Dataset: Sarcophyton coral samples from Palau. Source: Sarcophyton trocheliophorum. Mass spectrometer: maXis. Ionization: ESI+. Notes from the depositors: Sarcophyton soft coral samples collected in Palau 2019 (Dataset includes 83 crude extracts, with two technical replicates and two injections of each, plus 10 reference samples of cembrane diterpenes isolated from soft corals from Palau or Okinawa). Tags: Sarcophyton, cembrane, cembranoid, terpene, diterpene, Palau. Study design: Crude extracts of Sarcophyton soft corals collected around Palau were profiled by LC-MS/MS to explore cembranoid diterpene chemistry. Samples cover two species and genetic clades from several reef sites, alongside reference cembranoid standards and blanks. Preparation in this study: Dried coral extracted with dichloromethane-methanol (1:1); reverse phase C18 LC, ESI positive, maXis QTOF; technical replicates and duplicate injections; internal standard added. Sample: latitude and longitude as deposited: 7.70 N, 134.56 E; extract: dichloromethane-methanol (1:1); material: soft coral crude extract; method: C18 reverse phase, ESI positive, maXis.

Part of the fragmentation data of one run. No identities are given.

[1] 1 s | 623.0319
287.936:36 289.932:49 290.915:40 329.949:36 331.945:98 351.951:72 373.956:36 393.964:203 413.971:128 415.967:102 455.983:175 457.978:70 475.989:187 477.985:351 540.004:873 541.006:103 558.016:276 623.032:999

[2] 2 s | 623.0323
289.931:51 291.927:37 331.944:85 333.939:37 351.952:57 353.946:36 393.964:184 413.970:119 415.965:108 455.983:162 457.979:57 475.990:171 477.985:309 478.983:36 540.004:833 541.006:108 558.015:265 623.032:999

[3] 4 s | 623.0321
269.924:51 289.931:61 290.917:43 331.944:84 351.951:78 353.948:38 393.964:166 413.971:105 415.967:113 455.983:151 457.978:53 475.990:185 477.985:314 540.004:798 541.008:88 558.015:262 623.032:999

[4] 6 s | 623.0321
289.933:64 331.944:93 351.952:83 353.947:42 393.964:192 395.959:40 413.970:146 415.966:120 455.983:149 457.980:61 475.991:208 477.986:340 478.983:38 540.004:882 541.006:96 558.015:271 559.018:39 623.032:999

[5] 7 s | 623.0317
269.924:44 289.931:61 331.944:102 333.938:45 351.951:73 353.948:45 373.958:44 393.964:205 413.971:127 415.967:108 455.983:159 457.980:66 475.989:211 477.986:322 540.004:897 541.008:93 558.015:278 623.031:999

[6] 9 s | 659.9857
325.202:275 327.216:73 339.183:297 340.188:80 341.163:64 341.201:999 342.204:344 343.178:67 343.214:602 344.219:104 345.234:106 355.180:542 355.215:178 356.185:124 357.194:262 361.217:59 602.008:61 622.037:67

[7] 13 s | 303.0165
84.930:233 144.960:223 154.945:361 162.972:430 172.959:253 182.943:519 184.946:241 186.081:233 190.033:580 190.969:610 191.972:272 192.968:358 200.955:520 218.966:999 219.968:302 220.966:374 260.947:218 288.120:191

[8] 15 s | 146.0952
72.050:17 80.965:18 84.052:36 85.060:78 86.032:22 87.015:80 100.087:25 102.064:126 103.068:28 119.895:62 128.046:134 129.054:92 130.064:19 133.002:18 139.973:17 143.051:24 144.079:763 146.096:999

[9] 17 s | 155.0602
68.018:29 95.033:228 96.016:10 96.036:19 109.050:999 110.058:618 111.064:78 137.048:91 155.060:400

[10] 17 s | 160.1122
58.032:36 85.060:43 91.025:66 100.048:54 102.064:51 104.025:36 115.030:155 116.038:41 116.080:42 117.044:177 127.030:80 143.051:486 144.058:999 145.044:36 145.064:43 155.040:52 158.097:96 160.112:118

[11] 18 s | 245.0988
84.999:70 113.008:70 127.026:207 137.048:314 144.058:105 150.056:176 151.063:96 155.061:87 163.066:92 168.068:81 184.066:300 186.082:999 187.083:86 199.054:73 199.090:93 209.074:128 230.075:235 245.098:474

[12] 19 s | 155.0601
68.018:22 72.906:12 82.038:10 95.033:225 96.016:15 96.037:23 109.050:999 110.057:684 111.063:93 137.047:102 138.049:16 155.060:440

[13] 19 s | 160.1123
91.026:36 103.027:44 104.024:18 114.068:19 115.029:218 116.032:20 116.081:20 117.043:192 118.047:20 127.030:64 128.027:48 142.045:34 143.051:446 144.058:999 145.042:43 145.062:47 155.040:97 158.095:16

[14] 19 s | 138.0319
65.008:48 66.013:27 67.010:18 78.004:149 79.011:46 80.020:32 92.022:347 93.029:226 94.037:672 95.041:50 96.016:121 110.034:191 119.012:33 120.017:16 124.014:20 125.024:22 136.016:33 138.032:999

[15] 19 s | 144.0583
77.009:50 89.010:38 90.018:49 91.025:203 92.030:57 105.016:30 113.003:44 115.029:509 116.034:195 117.035:305 118.042:55 119.897:46 126.019:36 127.030:102 128.027:202 129.028:63 142.044:81 144.058:999

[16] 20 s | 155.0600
68.018:31 95.032:218 96.039:11 109.050:999 110.057:581 111.063:76 137.049:81 138.052:17 155.060:388

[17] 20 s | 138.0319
65.009:37 67.023:21 78.003:88 79.012:42 80.021:26 92.021:299 93.029:138 94.037:406 95.040:59 96.016:71 97.020:22 110.035:82 111.037:26 119.010:46 124.015:23 125.024:20 136.015:55 138.032:999

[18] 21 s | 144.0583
60.955:44 77.008:73 84.052:48 90.018:43 95.022:48 97.048:66 98.067:39 102.019:60 103.027:163 105.020:93 115.027:329 116.036:96 117.031:164 127.030:85 128.027:94 129.029:53 142.042:113 144.058:999

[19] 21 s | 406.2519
105.042:110 107.058:108 119.061:97 121.039:111 131.063:107 147.059:131 157.079:123 161.078:169 166.062:113 215.046:134 229.105:107 344.179:104 362.187:110 386.226:241 388.240:125 389.185:123 404.238:243 406.252:999

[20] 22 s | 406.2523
105.042:215 109.039:164 143.062:147 145.080:192 159.059:265 161.076:216 213.078:144 241.106:170 330.200:151 344.175:250 362.186:147 386.225:224 387.170:148 388.243:248 389.183:217 390.259:140 404.239:535 406.254:999

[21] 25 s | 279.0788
92.021:358 95.033:56 108.018:684 109.021:39 110.035:33 122.046:102 123.054:42 124.063:999 125.046:37 125.065:64 155.990:520 156.993:33 186.014:411 204.027:576 205.029:32 213.097:239 214.101:35 279.079:121

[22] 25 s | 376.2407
105.043:505 119.060:498 125.035:210 129.046:215 131.062:213 133.042:227 133.079:396 135.058:202 135.093:289 137.036:227 145.079:206 147.058:470 159.095:255 161.074:298 175.054:583 187.094:347 215.090:271 376.239:999

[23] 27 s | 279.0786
92.022:324 93.027:31 95.033:50 107.034:32 108.018:603 109.021:38 122.046:93 123.054:39 124.063:999 125.047:29 125.065:58 155.990:440 156.992:29 186.014:284 204.027:465 205.030:29 213.097:191 279.079:119

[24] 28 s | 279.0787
92.021:350 93.027:51 95.032:44 108.018:694 109.020:30 119.062:34 122.046:120 123.054:82 124.062:999 125.064:74 133.078:44 155.990:309 186.015:348 204.026:536 205.029:35 213.097:245 214.100:44 279.080:103

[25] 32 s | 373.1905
81.040:42 93.040:44 105.045:41 119.062:41 131.059:56 133.078:59 143.062:64 147.059:42 147.094:40 157.079:46 159.060:70 161.075:39 173.076:42 183.095:53 189.073:51 355.176:49 371.175:76 373.191:999

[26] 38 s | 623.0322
289.932:65 290.916:39 291.926:46 331.944:107 333.940:42 351.951:71 353.948:46 393.963:199 413.971:120 415.966:118 455.983:176 457.978:53 475.989:210 477.986:343 540.004:890 541.008:98 558.015:295 623.032:999

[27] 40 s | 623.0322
289.931:51 290.915:35 331.944:96 351.951:73 353.949:40 393.964:178 413.970:124 415.966:116 455.983:157 457.979:53 475.990:170 477.986:320 478.983:38 540.004:854 541.008:88 558.014:260 623.031:999

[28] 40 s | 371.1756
107.059:88 109.036:65 121.039:50 121.077:42 131.061:48 133.076:88 143.065:64 147.058:44 159.094:51 165.070:105 171.101:51 183.091:50 187.093:45 207.102:44 273.132:45 355.177:100 369.193:82 371.176:999

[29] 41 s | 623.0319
289.930:65 331.944:106 333.941:38 351.953:69 353.948:45 393.964:188 413.971:138 415.966:116 455.983:162 457.980:58 475.990:184 477.986:330 478.985:44 540.004:887 541.008:100 558.016:295 623.032:999

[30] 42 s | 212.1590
67.023:42 79.023:41 91.023:30 93.043:72 96.051:60 98.045:35 107.060:33 109.074:69 110.070:42 114.104:38 126.103:91 146.990:30 152.122:999 153.125:68 170.133:398 171.135:33 180.070:30 212.158:402

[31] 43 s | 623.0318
269.924:44 289.932:54 331.945:93 351.953:69 353.947:37 393.964:193 395.959:38 413.970:117 415.966:123 455.984:138 457.979:53 475.991:180 477.986:341 540.004:821 541.006:89 558.015:258 623.032:999

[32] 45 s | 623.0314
289.932:62 331.944:95 351.952:66 353.947:36 393.963:180 413.971:126 415.966:108 455.983:146 457.978:51 475.989:172 477.985:290 540.004:813 541.008:90 558.015:266 623.032:999

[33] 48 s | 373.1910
93.042:65 95.056:41 105.043:42 109.039:42 109.075:51 118.958:62 119.058:44 131.062:86 163.055:43 169.081:43 173.076:62 185.116:52 193.084:40 295.268:52 355.182:114 356.184:44 371.176:221 373.189:999

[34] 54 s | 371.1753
95.023:34 95.060:34 143.064:43 145.083:35 157.080:35 165.032:39 175.060:45 185.113:41 187.093:29 189.074:35 195.107:36 296.920:28 341.164:49 343.178:38 355.188:52 355.949:36 369.159:43 371.176:999

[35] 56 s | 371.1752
91.027:53 105.042:71 107.060:41 109.039:40 109.073:40 119.059:74 121.076:52 131.062:43 143.061:53 145.079:56 157.081:53 161.113:41 169.081:68 195.100:58 247.919:47 355.181:55 369.161:86 371.176:999

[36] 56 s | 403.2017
98.951:23 131.063:24 133.079:32 177.068:23 189.068:92 259.119:176 311.119:24 315.183:53 341.163:27 345.144:31 355.142:32 357.159:61 371.132:30 371.177:27 387.170:29 401.141:26 401.186:61 403.202:999

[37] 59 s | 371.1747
100.944:45 105.042:51 107.059:73 121.075:42 131.060:92 135.055:49 147.059:55 159.061:48 175.090:72 196.098:50 207.097:43 311.937:41 353.165:60 355.176:60 356.247:75 369.158:55 369.190:78 371.174:999

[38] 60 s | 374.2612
93.041:92 105.042:104 121.077:95 131.061:83 133.079:81 145.078:75 147.093:101 149.074:100 157.080:106 159.096:83 166.063:108 173.076:109 189.071:72 197.114:135 199.132:81 355.185:80 372.180:321 374.261:999

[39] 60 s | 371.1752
95.058:50 105.045:38 135.056:26 145.085:44 149.073:49 157.080:24 161.111:26 163.088:31 166.068:40 171.098:31 177.071:39 251.166:30 297.981:39 351.956:26 355.178:37 369.162:28 369.190:40 371.174:999

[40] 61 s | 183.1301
72.049:999 84.931:206 97.941:219 113.938:48 141.933:64 153.046:52 155.068:59 157.080:60 158.946:47

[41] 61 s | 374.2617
93.044:159 111.055:192 119.060:139 131.063:214 145.079:254 157.079:150 161.075:187 177.070:213 189.071:169 191.094:155 209.115:178 247.917:142 341.161:140 355.176:189 357.159:165 359.175:220 372.180:421 374.261:999

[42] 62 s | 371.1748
93.044:61 119.061:102 133.078:50 135.090:51 137.037:51 145.080:59 147.092:68 153.067:50 157.081:84 159.095:70 176.059:69 197.108:53 213.113:50 229.904:53 297.981:52 355.180:114 369.160:123 371.174:999

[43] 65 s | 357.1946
81.040:79 105.043:157 107.059:71 119.059:166 131.065:102 133.078:166 135.058:122 138.070:70 145.078:128 157.085:75 159.094:74 173.078:69 185.114:85 301.128:77 339.184:141 355.181:289 355.214:127 357.195:999

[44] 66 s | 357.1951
83.055:62 105.043:79 119.061:59 145.079:90 151.056:66 158.079:64 169.076:76 173.111:82 183.101:78 185.119:52 197.112:86 199.133:53 199.165:61 301.130:330 339.191:81 355.179:229 355.214:92 357.194:999

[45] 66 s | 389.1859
107.059:61 121.040:62 168.083:49 183.100:48 189.113:48 287.112:46 291.112:54 329.167:53 341.166:100 343.176:63 355.146:46 359.183:148 361.185:49 369.165:44 371.178:64 373.190:132 387.170:450 389.185:999

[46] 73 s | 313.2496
96.054:91 105.045:67 124.087:66 140.122:127 152.122:859 153.106:143 157.081:64 170.134:603 183.132:64 195.131:133 198.142:85 212.159:999 213.163:97 236.187:303 253.215:169 254.197:337 296.220:202 313.249:530

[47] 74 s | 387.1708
93.042:45 119.061:39 149.038:47 159.096:43 161.074:42 205.067:62 219.083:77 325.201:41 327.185:68 329.164:67 341.130:44 341.168:92 357.157:138 359.180:88 369.163:56 371.178:42 385.165:74 387.169:999

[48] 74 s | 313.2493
140.121:244 145.079:236 149.074:203 152.123:910 157.081:229 161.076:216 163.053:169 169.079:246 170.134:999 195.132:268 197.114:171 209.115:201 212.160:920 213.159:206 236.185:219 254.198:473 296.222:225 313.250:471

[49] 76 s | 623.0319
289.931:48 290.915:39 329.949:37 331.945:80 351.952:79 353.947:43 393.964:196 413.971:125 415.966:113 455.985:141 457.979:54 475.990:196 477.985:316 478.983:38 540.004:836 541.007:97 558.015:265 623.032:999

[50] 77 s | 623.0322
269.924:37 289.932:59 331.944:98 351.952:77 353.947:42 393.964:171 413.971:107 415.967:106 455.982:172 457.981:48 475.990:159 477.986:296 540.004:865 541.005:76 558.016:252 623.032:999

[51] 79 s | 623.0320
289.932:53 290.916:35 331.944:113 351.952:65 353.948:38 393.964:193 395.962:38 413.971:125 415.966:93 455.983:170 457.978:63 475.990:190 477.985:331 478.985:35 540.004:827 541.006:97 558.016:268 623.032:999

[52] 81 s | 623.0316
269.924:39 289.931:59 291.926:40 331.944:111 351.952:81 353.945:42 393.964:204 395.959:41 413.971:133 415.966:113 455.983:170 457.979:52 475.990:193 477.985:356 540.004:936 541.006:94 558.014:296 623.032:999

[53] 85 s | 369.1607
79.025:406 81.042:310 100.942:353 105.044:422 107.060:999 109.073:330 131.061:659 145.078:620 147.094:412 157.079:475 171.102:452 172.101:392 185.079:343 195.097:369 243.924:409 343.208:330 367.200:366 369.158:903

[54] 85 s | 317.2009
93.042:892 105.043:797 107.059:446 119.062:752 131.062:659 133.077:999 135.056:516 143.063:509 145.079:854 147.094:668 149.074:573 157.080:695 159.094:559 161.075:555 169.081:474 171.097:437 173.112:453 175.091:455

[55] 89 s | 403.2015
115.930:16 189.071:30 231.118:17 259.116:122 260.121:17 273.101:18 273.134:29 301.163:55 329.127:21 341.195:27 343.178:25 357.127:35 369.160:46 371.138:22 375.206:18 401.183:31 401.227:18 403.202:999

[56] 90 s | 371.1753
105.043:47 109.037:31 121.078:50 145.078:34 157.080:31 161.076:54 169.080:31 175.090:27 246.905:26 271.918:34 299.124:35 313.933:39 341.174:34 343.176:26 353.159:29 355.176:40 369.161:56 371.175:999

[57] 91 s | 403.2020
115.934:20 124.996:17 151.960:16 189.069:53 233.100:22 259.118:145 260.122:22 273.134:25 301.170:24 343.176:18 357.124:29 359.174:27 373.158:18 375.202:18 387.172:38 401.160:17 401.197:20 403.203:999

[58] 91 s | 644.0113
307.131:92 325.136:71 325.203:999 326.206:230 327.213:129 339.186:89 341.196:339 342.204:92 343.216:163 345.230:82 357.193:134 376.218:68 379.135:65 389.186:59 602.021:215 603.039:105 622.026:89 644.014:513

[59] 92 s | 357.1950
105.044:32 107.060:27 131.060:31 133.078:21 135.094:33 145.079:22 146.083:26 161.074:22 167.049:24 171.094:36 196.107:21 211.128:38 213.114:22 239.043:26 299.185:30 339.188:22 355.179:188 357.196:999

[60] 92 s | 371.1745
81.040:31 107.059:30 121.041:36 135.090:29 173.074:34 175.089:38 177.072:37 237.058:36 247.921:40 286.979:30 288.970:36 297.982:35 313.131:41 331.939:29 355.179:55 369.157:66 369.193:38 371.176:999

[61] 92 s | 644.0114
325.203:999 326.205:331 327.218:145 328.227:86 339.183:189 340.188:67 341.163:48 341.201:159 342.204:84 343.217:55 357.203:55 361.230:46 373.182:69 455.987:73 463.149:86 602.027:189 603.027:56 644.015:307

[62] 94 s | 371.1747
93.042:61 100.944:81 121.077:56 133.076:49 161.075:50 163.055:44 203.090:52 211.130:76 247.919:104 269.133:52 269.927:50 328.989:49 331.946:86 341.161:72 355.941:84 369.159:73 369.190:60 371.175:999

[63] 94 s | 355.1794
79.025:88 95.061:123 105.044:86 107.059:180 121.078:163 123.058:81 125.002:73 133.080:70 133.945:81 145.079:143 161.113:75 171.100:64 175.093:64 177.068:79 189.079:68 217.025:64 353.186:99 355.179:999

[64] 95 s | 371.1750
81.040:43 119.062:56 120.952:61 143.062:41 149.071:43 163.059:38 173.117:54 175.051:59 197.116:38 205.109:40 247.918:127 290.905:38 297.977:39 341.167:53 351.955:57 355.182:50 369.158:204 371.175:999

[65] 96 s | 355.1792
95.059:106 105.043:137 107.057:104 121.041:106 121.077:142 131.064:120 133.082:146 135.056:113 145.079:162 147.056:191 153.073:105 157.079:125 159.059:107 169.077:133 197.114:156 203.056:136 257.140:128 355.178:999

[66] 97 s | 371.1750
100.946:46 133.079:59 143.064:36 145.079:46 159.096:71 161.109:38 177.072:44 183.093:40 201.113:44 221.118:42 247.918:67 331.942:65 343.184:41 353.167:64 355.180:71 355.947:42 369.161:118 371.175:999

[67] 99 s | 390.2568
93.039:581 107.058:797 109.037:492 119.062:841 145.079:699 148.091:714 149.100:935 157.079:871 159.059:492 161.075:920 162.104:502 189.069:758 209.119:650 247.119:512 313.170:674 314.233:718 359.183:541 373.195:999

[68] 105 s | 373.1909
58.927:15 79.024:16 128.035:15 133.078:18 169.078:14 173.074:14 212.901:16 213.083:13 247.917:19 315.148:43 316.154:12 317.127:12 327.184:13 341.163:16 355.175:15 356.252:13 371.173:189 373.191:999

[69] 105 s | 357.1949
93.042:64 105.043:39 107.058:62 119.061:49 121.074:48 131.062:73 147.057:38 147.093:46 149.075:104 159.097:54 175.095:80 183.099:51 197.116:40 299.190:40 317.198:68 339.186:55 355.178:127 357.195:999

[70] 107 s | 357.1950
107.059:68 121.077:45 125.074:43 131.064:44 133.078:64 145.079:76 147.098:45 149.074:48 157.079:46 159.057:46 163.089:41 171.097:57 175.093:72 215.126:57 317.201:72 355.179:215 355.219:41 357.195:999

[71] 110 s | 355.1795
105.043:62 108.063:40 109.037:69 109.071:52 119.062:50 133.077:50 143.072:43 147.095:44 153.069:50 161.071:52 169.082:40 215.087:73 233.137:118 234.142:55 291.076:50 339.184:43 353.212:39 355.179:999

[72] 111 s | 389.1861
105.044:85 143.061:98 145.078:86 177.069:74 189.069:96 223.133:91 233.097:78 329.162:77 341.122:121 341.163:105 343.184:145 355.140:128 359.177:258 371.175:142 373.192:154 387.171:422 387.207:150 389.187:999

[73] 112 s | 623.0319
289.932:64 290.916:40 331.944:111 351.951:76 353.948:46 393.964:194 395.959:40 413.971:127 415.968:114 455.983:192 457.980:61 475.990:185 477.985:305 478.986:46 540.004:901 541.007:93 558.016:294 623.032:999

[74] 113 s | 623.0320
269.924:41 289.931:59 290.916:39 331.944:103 351.952:73 353.948:39 393.963:189 413.971:127 415.966:102 455.983:157 457.979:55 475.990:185 477.986:323 478.986:43 540.004:869 541.007:104 558.015:270 623.032:999
